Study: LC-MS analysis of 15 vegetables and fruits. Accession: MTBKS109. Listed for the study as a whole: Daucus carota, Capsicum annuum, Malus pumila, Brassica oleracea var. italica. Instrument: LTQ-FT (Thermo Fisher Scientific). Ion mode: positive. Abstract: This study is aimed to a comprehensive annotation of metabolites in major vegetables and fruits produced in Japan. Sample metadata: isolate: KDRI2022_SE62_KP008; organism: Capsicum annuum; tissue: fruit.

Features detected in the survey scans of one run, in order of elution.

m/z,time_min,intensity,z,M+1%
350.678,31.30,3.0e4,-,-
529.301,31.30,2.6e4,-,-
335.110,31.30,2.3e4,-,-
700.350,31.39,1.5e5,1,37
843.359,31.39,4.5e4,2,75
584.204,31.39,4.4e4,-,-
349.221,31.39,4.3e4,-,-
261.144,31.39,2.9e4,-,-
422.184,31.48,8.4e4,1,21
308.194,31.48,3.5e4,-,-
777.339,31.57,4.6e4,2,64
439.218,31.66,6.7e4,-,-
948.912,31.66,6.3e4,-,-
948.756,31.66,6.0e4,-,-
649.942,31.66,3.0e4,-,-
522.181,31.66,1.9e4,-,-
258.079,31.74,4.3e4,-,-
510.194,31.83,1.7e5,1,23
550.190,31.83,1.8e4,-,-
332.217,31.93,4.1e4,-,-
608.248,31.99,6.0e4,1,32
224.128,31.99,4.6e4,-,-
527.286,31.99,2.8e4,-,-
633.307,31.99,1.8e4,-,-
702.367,32.08,6.9e4,1,38
620.812,32.08,4.4e4,3,87
744.774,32.08,3.5e4,-,-
620.645,32.08,3.5e4,3,164
744.974,32.08,3.5e4,-,-
745.172,32.08,2.8e4,-,-
711.317,32.08,2.5e4,2,74
281.099,32.08,1.9e4,-,-
745.374,32.08,1.8e4,-,-
644.325,32.16,1.8e4,-,-
629.171,32.26,1.2e5,1,27
552.243,32.34,4.5e4,-,-
611.160,32.34,3.6e4,-,-
645.293,32.34,2.5e4,2,68
536.268,32.34,2.1e4,-,-
229.154,32.34,2.0e4,-,-
474.172,32.43,3.9e4,-,-
231.170,32.43,3.8e4,-,-
653.292,32.53,8.9e4,-,-
480.219,32.53,6.1e4,-,-
318.118,32.53,5.7e4,-,-
623.158,32.53,5.4e4,-,-
512.271,32.53,3.7e4,-,-
339.046,32.53,2.9e4,-,-
323.074,32.53,2.7e4,-,-
485.163,32.65,2.0e4,-,-
447.208,32.73,7.7e4,-,-
469.227,32.73,2.6e4,-,-
492.267,32.73,2.1e4,-,-
623.279,32.82,5.0e4,-,-
607.305,32.82,2.2e4,-,-
476.260,32.82,1.8e4,-,-
473.243,32.89,6.0e4,-,-
265.154,32.89,4.2e4,-,-
476.121,32.97,4.7e4,-,-
615.316,33.16,1.6e5,-,-
498.178,33.16,4.8e4,-,-
444.207,33.16,2.8e4,-,-
345.117,33.34,8.6e4,-,-
711.211,33.34,6.7e4,-,-
390.175,33.34,5.2e4,-,-
383.073,33.34,4.6e4,-,-
367.100,33.34,3.5e4,-,-
786.163,33.34,3.0e4,-,-
362.144,33.34,2.7e4,-,-
537.144,33.34,2.3e4,-,-
335.127,33.41,2.7e4,-,-
312.107,33.41,2.1e4,-,-
254.138,33.41,2.1e4,-,-
499.226,33.50,2.2e4,-,-
581.150,33.59,6.7e4,-,-
348.129,33.78,1.1e5,-,-
677.560,33.78,3.2e4,-,-
331.102,33.78,2.9e4,-,-
683.178,33.87,1.3e5,-,-
369.058,33.87,5.3e4,-,-
353.083,33.87,4.7e4,-,-
266.139,33.94,2.5e4,-,-
748.645,34.03,9.6e4,-,-
964.825,34.03,6.7e4,-,-
670.698,34.03,6.4e4,-,-
959.686,34.03,5.8e4,-,-
1124.112,34.03,4.9e4,-,-
649.295,34.03,4.7e4,-,-
246.123,34.10,2.0e5,-,-
673.219,34.10,1.5e5,-,-
675.748,34.10,1.5e5,-,-
614.739,34.10,1.2e5,-,-
613.818,34.10,1.1e5,-,-
843.095,34.10,1.1e5,-,-
612.646,34.10,9.4e4,-,-
803.249,34.10,9.4e4,1,37
747.088,34.10,9.1e4,-,-
671.960,34.10,7.1e4,-,-
649.916,34.10,6.4e4,-,-
615.790,34.10,5.2e4,-,-
847.066,34.10,4.2e4,-,-
670.713,34.10,3.3e4,-,-
839.166,34.10,3.1e4,-,-
750.203,34.18,9.3e4,-,-
231.170,34.18,6.2e4,-,-
613.692,34.18,5.0e4,-,-
569.269,34.18,4.2e4,-,-
817.265,34.25,1.2e5,-,-
1035.678,34.54,1.7e5,2,73
744.378,34.54,1.3e5,-,-
1035.425,34.54,1.3e5,2,121
674.479,34.54,2.2e4,-,-
740.382,34.62,6.8e4,1,41
307.175,34.79,2.8e4,-,-
723.343,34.87,7.3e4,-,-
278.105,34.96,8.7e4,-,-
204.086,34.96,3.4e4,-,-
391.285,34.96,1.8e4,-,-
799.736,35.07,2.3e5,-,-
799.936,35.07,2.1e5,-,-
799.534,35.07,2.0e5,-,-
295.165,35.07,1.3e5,-,-
666.448,35.07,1.3e5,3,132
666.281,35.07,7.3e4,-,-
464.169,35.07,5.8e4,-,-
366.212,35.07,4.7e4,-,-
387.143,35.07,2.9e4,-,-
394.242,35.07,1.9e4,-,-
780.519,35.16,2.1e5,-,-
650.268,35.16,1.8e5,3,64
666.615,35.16,1.5e5,3,68
779.718,35.16,1.5e5,-,-
800.136,35.16,1.4e5,-,-
780.719,35.16,1.4e5,-,-
650.100,35.16,1.3e5,3,116
800.336,35.16,7.8e4,-,-
883.587,35.16,6.6e4,2,96
707.275,35.16,4.5e4,-,-
707.674,35.16,2.4e4,-,-
883.838,35.25,6.3e4,2,82
697.162,35.25,5.1e4,-,-
707.074,35.25,4.6e4,-,-
707.472,35.25,4.2e4,-,-
360.165,35.25,3.9e4,-,-
883.340,35.25,3.5e4,-,-
550.191,35.34,2.2e5,-,-
579.083,35.34,8.1e4,1,22
715.446,35.34,3.7e4,-,-
858.137,35.34,3.3e4,-,-
858.335,35.34,2.9e4,-,-
614.121,35.34,2.1e4,-,-
319.151,35.44,1.5e5,1,14
351.177,35.44,3.1e4,-,-
444.223,35.53,3.8e4,-,-
412.254,35.53,3.4e4,-,-
322.132,35.53,3.0e4,-,-
469.229,35.61,5.3e4,-,-
265.154,35.71,1.1e5,-,-
1011.511,35.80,1.1e5,-,-
613.177,35.80,3.9e4,-,-
747.085,35.80,3.3e4,-,-
671.961,35.80,2.6e4,-,-
674.483,35.80,2.5e4,-,-
417.175,35.80,2.4e4,-,-
962.240,35.80,2.1e4,-,-
967.419,35.80,2.0e4,-,-
751.771,35.80,2.0e4,-,-
789.164,35.80,1.9e4,-,-
717.965,35.89,1.1e5,-,-
717.799,35.89,7.7e4,-,-
565.155,35.98,1.0e5,1,24
440.146,35.98,6.0e4,-,-
613.803,35.98,3.0e4,-,-
434.202,36.08,2.0e5,-,-
439.157,36.08,9.0e4,-,-
455.131,36.08,7.5e4,-,-
237.112,36.08,3.9e4,-,-
649.904,36.08,2.0e4,-,-
444.206,36.17,2.8e4,-,-
304.121,36.17,2.0e4,-,-
203.114,36.26,1.3e5,-,-
446.239,36.26,4.2e4,-,-
327.201,36.35,7.8e4,-,-
674.334,36.35,6.1e4,-,-
344.228,36.35,3.2e4,-,-
463.157,36.51,2.9e4,-,-
613.813,36.51,2.6e4,-,-
479.132,36.51,2.3e4,-,-
907.956,36.58,2.5e5,-,-
1229.944,36.58,2.0e5,-,-
908.206,36.58,1.7e5,-,-
458.202,36.58,2.4e4,-,-
406.164,36.65,4.4e4,-,-
344.134,36.65,2.7e4,-,-
480.169,36.65,2.5e4,-,-
486.233,36.65,2.0e4,-,-
667.150,36.71,7.3e4,-,-
808.910,36.71,5.0e4,-,-
865.396,36.71,3.1e4,2,91
302.208,36.71,2.9e4,-,-
284.111,36.71,2.1e4,-,-
366.212,36.71,1.8e4,-,-
749.098,36.80,2.3e5,-,-
749.299,36.80,1.9e5,-,-
748.497,36.80,1.3e5,-,-
449.108,36.80,5.8e4,-,-
865.558,36.80,4.6e4,-,-
291.180,36.80,2.7e4,-,-
614.179,36.80,2.6e4,-,-
391.137,36.80,2.1e4,-,-
675.750,36.90,3.4e4,-,-
853.554,36.98,1.6e5,2,68
853.386,36.98,1.0e5,3,152
854.222,36.98,8.5e4,-,-
265.154,36.98,7.6e4,-,-
304.121,36.98,4.7e4,-,-
763.381,37.08,1.9e4,-,-
420.186,37.27,7.6e4,-,-
441.115,37.27,5.1e4,-,-
425.141,37.27,3.4e4,-,-
322.092,37.34,3.6e4,-,-
967.419,37.34,2.2e4,-,-
962.240,37.34,1.8e4,-,-
355.102,37.44,1.2e5,1,16
245.186,37.44,8.6e4,-,-
697.161,37.54,7.4e4,-,-
390.212,37.54,7.2e4,-,-
549.077,37.54,5.6e4,-,-
548.878,37.54,2.9e4,-,-
708.127,37.62,6.1e4,-,-
567.103,37.62,3.4e4,-,-
502.213,37.68,2.3e5,-,-
985.467,37.68,2.0e5,2,97
986.479,37.68,9.0e4,-,-
307.092,37.68,3.8e4,-,-
305.123,37.68,3.7e4,-,-
444.258,37.68,3.1e4,-,-
304.121,37.68,2.5e4,-,-
523.141,37.68,2.3e4,-,-
371.227,37.82,7.2e4,-,-
388.254,37.82,4.8e4,-,-
398.108,37.91,7.9e4,1,18
697.300,37.91,4.2e4,-,-
713.275,37.91,3.8e4,-,-
563.174,37.99,2.1e5,-,-
525.217,37.99,1.9e5,1,21
692.347,37.99,8.0e4,-,-
534.196,37.99,7.0e4,-,-
720.377,37.99,6.6e4,-,-
201.112,37.99,5.0e4,-,-
570.276,37.99,3.9e4,-,-
675.748,37.99,3.3e4,-,-
750.203,37.99,2.7e4,-,-
565.173,37.99,2.3e4,-,-
649.935,37.99,1.9e4,-,-
884.411,38.05,7.2e4,-,-
625.176,38.05,4.9e4,-,-
613.824,38.05,2.4e4,-,-
314.105,38.11,4.1e4,-,-
469.167,38.11,1.9e4,-,-
322.131,38.19,5.2e4,-,-
597.181,38.19,4.6e4,-,-
646.175,38.19,2.2e4,-,-
284.095,38.19,2.0e4,-,-
291.180,38.28,8.1e4,-,-
697.160,38.28,4.5e4,-,-
336.238,38.28,3.2e4,-,-
850.104,38.36,6.6e4,-,-
370.170,38.36,2.9e4,-,-
391.099,38.36,2.0e4,-,-
577.317,38.36,1.9e4,-,-
476.227,38.41,4.5e4,1,35
390.176,38.46,3.3e4,-,-
260.095,38.53,1.4e5,-,-
292.154,38.53,5.2e4,-,-
674.482,38.53,2.2e4,-,-
245.186,38.63,1.6e5,-,-
997.757,38.63,4.7e4,-,-
748.641,38.63,2.2e4,-,-
280.154,38.73,7.5e4,-,-
310.165,38.73,3.4e4,-,-
534.196,38.73,2.3e4,-,-
595.166,38.88,1.5e5,1,29
795.482,38.88,7.1e4,3,83
321.192,38.88,6.9e4,-,-
795.314,38.88,4.7e4,3,126
954.374,38.88,4.0e4,-,-
954.581,38.88,3.9e4,-,-
465.197,38.98,6.1e4,-,-
340.160,38.98,3.3e4,-,-
570.218,39.07,4.0e4,-,-
829.203,39.13,1.3e5,-,-
735.211,39.13,1.1e5,1,37
373.128,39.13,6.8e4,-,-
395.074,39.13,4.4e4,-,-
697.165,39.13,2.2e4,-,-
459.282,39.13,2.1e4,-,-
374.145,39.20,1.7e5,1,19
667.150,39.20,1.2e5,-,-
195.065,39.20,1.1e5,-,-
379.099,39.20,5.8e4,-,-
404.227,39.20,5.8e4,-,-
730.254,39.20,5.2e4,-,-
415.253,39.20,4.9e4,-,-
357.118,39.20,3.2e4,-,-
402.175,39.20,3.0e4,-,-
404.155,39.20,2.8e4,-,-
336.147,39.20,2.5e4,-,-
236.091,39.20,2.5e4,-,-
177.054,39.20,1.8e4,-,-
625.176,39.27,1.4e5,-,-
225.076,39.27,5.0e4,-,-
673.219,39.27,3.5e4,-,-
432.259,39.36,1.5e5,1,22
207.138,39.36,5.2e4,-,-
425.157,39.36,4.8e4,-,-
409.183,39.36,3.4e4,-,-
225.148,39.36,2.8e4,-,-
369.190,39.36,2.2e4,-,-
610.566,39.44,1.8e4,-,-
389.217,39.51,1.7e5,-,-
464.176,39.51,1.1e5,-,-
469.132,39.51,7.5e4,-,-
485.106,39.51,5.8e4,-,-
291.180,39.59,1.7e5,-,-
480.169,39.59,1.2e5,-,-
336.238,39.59,8.8e4,-,-
313.162,39.59,3.2e4,-,-
868.288,39.59,2.6e4,-,-
434.276,39.59,2.2e4,-,-
304.121,39.66,1.1e5,-,-
650.246,39.66,2.9e4,-,-
373.128,39.66,2.6e4,-,-
339.119,39.74,3.1e4,-,-
649.936,39.74,2.1e4,-,-
962.241,39.74,2.1e4,-,-
336.147,39.74,1.9e4,-,-
924.453,39.78,3.3e4,-,-
535.180,39.78,2.6e4,-,-
723.081,39.84,5.3e4,-,-
723.281,39.84,4.7e4,-,-
420.179,39.84,4.6e4,-,-
324.207,39.84,4.3e4,-,-
551.175,39.84,3.9e4,-,-
904.100,39.84,3.7e4,-,-
723.481,39.84,3.2e4,-,-
723.684,39.84,3.0e4,-,-
408.128,39.84,2.5e4,-,-
544.334,39.84,2.3e4,-,-
722.877,39.84,2.2e4,-,-
451.123,39.84,1.9e4,-,-
616.260,39.89,2.4e5,1,31
563.212,39.89,2.1e5,1,35
401.159,39.89,1.4e5,1,24
637.189,39.89,7.3e4,1,38
1025.526,39.89,7.0e4,-,-
815.424,39.89,4.5e4,-,-
903.848,39.89,4.5e4,-,-
621.216,39.89,3.5e4,-,-
586.212,39.89,2.4e4,-,-
302.105,39.89,2.1e4,-,-
385.165,39.89,2.1e4,-,-
1025.194,39.94,8.7e4,-,-
644.292,39.94,4.8e4,1,31
419.169,39.94,3.7e4,-,-
964.822,39.94,2.3e4,-,-
666.229,39.94,1.9e4,-,-
357.118,39.98,4.6e4,-,-
339.106,39.98,1.8e4,-,-
480.168,40.03,1.2e5,1,31
595.165,40.03,6.8e4,1,32
387.128,40.03,4.1e4,-,-
497.248,40.03,2.0e4,-,-
532.181,40.12,1.8e5,1,28
279.170,40.12,6.2e4,-,-
864.272,40.12,2.5e4,-,-
432.259,40.20,8.2e4,-,-
225.148,40.20,5.0e4,-,-
409.183,40.20,2.7e4,-,-
425.157,40.20,2.6e4,-,-
553.118,40.20,1.8e4,-,-
620.327,40.29,9.1e4,-,-
339.119,40.36,6.5e4,-,-
476.306,40.36,6.1e4,-,-
504.338,40.36,2.8e4,-,-
364.197,40.36,2.0e4,-,-
392.227,40.36,1.9e4,-,-
288.126,40.45,2.0e5,-,-
888.437,40.45,1.7e5,-,-
450.179,40.45,1.5e5,-,-
888.837,40.45,1.1e5,-,-
359.169,40.45,3.9e4,-,-
535.177,40.45,3.0e4,-,-
518.201,40.53,9.1e4,-,-
451.218,40.62,1.3e5,1,24
595.166,40.62,7.4e4,-,-
449.107,40.78,2.4e5,1,27
219.149,40.78,4.4e4,-,-
480.168,40.78,4.2e4,-,-
601.300,40.87,5.4e4,-,-
